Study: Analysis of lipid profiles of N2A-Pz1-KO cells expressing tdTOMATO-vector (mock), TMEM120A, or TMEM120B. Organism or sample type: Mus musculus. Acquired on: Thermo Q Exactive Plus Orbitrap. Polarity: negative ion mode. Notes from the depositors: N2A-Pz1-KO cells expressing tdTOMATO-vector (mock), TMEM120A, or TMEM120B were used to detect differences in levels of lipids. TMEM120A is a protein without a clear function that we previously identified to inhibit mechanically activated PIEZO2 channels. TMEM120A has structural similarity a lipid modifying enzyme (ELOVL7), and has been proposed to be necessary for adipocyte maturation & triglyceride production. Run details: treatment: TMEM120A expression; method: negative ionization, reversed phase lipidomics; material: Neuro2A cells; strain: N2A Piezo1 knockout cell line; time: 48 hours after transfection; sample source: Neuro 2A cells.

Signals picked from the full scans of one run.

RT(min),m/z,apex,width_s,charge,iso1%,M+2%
10.79,299.259,2.3e5,12,1,22,-
10.79,391.262,4.3e4,8,-,-,-
10.79,644.393,4.2e4,10,1,53,-
10.79,315.235,2.8e5,15,1,22,19
10.79,358.245,2.7e5,13,1,16,41
10.79,307.228,5.2e4,9,-,-,-
10.79,467.300,5.1e4,8,-,-,-
10.79,473.282,4.1e4,10,1,37,-
10.79,511.364,4.0e4,10,-,-,-
10.80,417.223,2.0e5,13,1,24,-
10.80,433.332,1.6e5,11,-,-,-
10.80,349.205,1.3e5,14,-,-,-
10.80,752.475,9.8e4,9,-,-,-
10.80,314.238,6.4e4,13,-,-,-
10.80,646.409,4.4e4,10,-,-,-
10.81,429.338,5.2e4,11,-,-,-
10.81,338.195,4.0e4,15,-,-,-
10.82,425.304,9.1e4,10,-,-,-
10.83,399.323,2.1e5,13,-,-,-
10.83,435.333,8.7e4,8,1,16,-
10.83,389.327,6.0e4,10,-,-,-
10.83,397.236,5.0e4,11,1,23,-
10.83,753.478,4.6e4,8,-,-,-
10.83,467.311,4.2e4,8,-,-,-
10.85,548.333,1.2e5,11,1,27,-
10.85,499.226,9.3e4,15,-,-,-
10.85,547.307,4.6e4,11,-,-,-
10.86,630.337,4.3e4,9,1,30,-
10.87,740.509,1.2e5,11,-,-,-
10.87,235.022,9.7e4,84,-,-,-
10.87,546.317,5.5e4,12,-,-,-
10.87,400.326,4.9e4,13,-,-,-
10.87,696.348,4.8e4,13,-,-,-
10.88,614.344,1.1e5,12,1,34,-
10.89,487.327,6.4e4,16,1,39,-
10.89,531.044,4.2e4,21,-,-,-
10.90,741.512,6.0e4,12,-,-,-
10.93,339.233,4.7e4,10,-,-,-
10.94,658.409,7.8e4,11,-,-,-
10.94,794.521,5.2e4,18,1,46,-
10.94,243.224,4.1e4,7,-,-,-
10.95,323.220,1.5e5,10,-,-,-
10.95,373.010,1.2e5,47,-,-,-
10.95,347.242,1.0e5,10,-,-,-
10.95,520.340,7.6e4,15,-,-,-
10.95,405.223,6.2e4,9,-,-,-
10.96,346.245,4.8e4,10,-,-,-
10.97,837.481,4.2e4,8,1,47,-
10.98,433.257,2.9e5,10,1,26,-
10.98,409.236,2.6e5,11,-,-,-
10.98,204.942,1.8e5,11,-,-,-
10.98,388.029,4.7e4,33,-,-,-
10.98,423.221,4.0e4,12,-,-,-
10.99,864.525,7.3e4,9,1,46,-
10.99,363.209,5.0e4,8,-,-,-
10.99,766.526,4.3e4,8,-,-,-
11.00,491.359,2.5e5,15,-,-,-
11.00,659.412,4.2e4,8,-,-,-
11.01,410.239,7.5e4,12,-,-,-
11.02,491.239,7.6e4,9,1,36,-
11.02,581.365,6.2e4,12,-,-,-
11.03,204.942,1.6e5,4,-,-,-
11.03,432.261,1.5e5,11,-,-,-
11.03,549.242,1.2e5,11,-,-,-
11.03,407.265,7.9e4,8,-,-,-
11.03,367.246,7.1e4,10,-,-,-
11.03,784.527,6.5e4,9,-,-,-
11.03,631.245,5.2e4,11,-,-,-
11.04,217.003,2.3e5,5,-,-,-
11.04,467.239,2.0e5,11,1,28,-
11.04,325.275,5.5e4,14,-,-,-
11.05,447.251,7.0e4,11,-,-,-
11.05,446.331,5.1e4,7,-,-,-
11.05,443.239,2.3e5,11,1,22,-
11.05,580.362,1.7e5,13,-,-,-
11.05,399.221,1.7e5,10,1,18,-
11.05,525.242,1.0e5,11,-,-,-
11.05,388.210,8.9e4,8,1,30,-
11.05,243.953,4.0e4,10,-,-,-
11.06,365.250,1.3e5,11,-,-,-
11.06,403.306,7.5e4,11,-,-,-
11.06,340.254,7.0e4,10,1,26,91
11.06,364.210,4.6e4,10,-,-,-
11.07,629.455,4.6e4,6,-,-,-
11.07,605.455,4.1e4,10,1,61,-
11.08,341.250,2.5e5,11,1,26,27
11.08,386.327,8.8e4,11,1,30,-
11.08,443.228,5.6e4,11,-,-,-
11.08,375.274,4.8e4,12,-,-,-
11.08,371.220,4.3e4,11,-,-,-
11.09,362.239,1.4e5,11,-,-,-
11.09,766.490,8.7e4,11,1,41,-
11.09,339.209,7.4e4,9,-,-,-
11.09,607.245,5.8e4,11,1,31,-
11.10,384.261,2.5e5,12,-,-,-
11.11,423.251,5.2e4,10,-,-,-
11.11,306.026,6.6e4,51,-,-,-
11.11,439.329,4.0e4,10,-,-,-
11.12,375.221,1.6e5,11,-,-,-
11.12,423.384,5.7e4,12,-,-,-
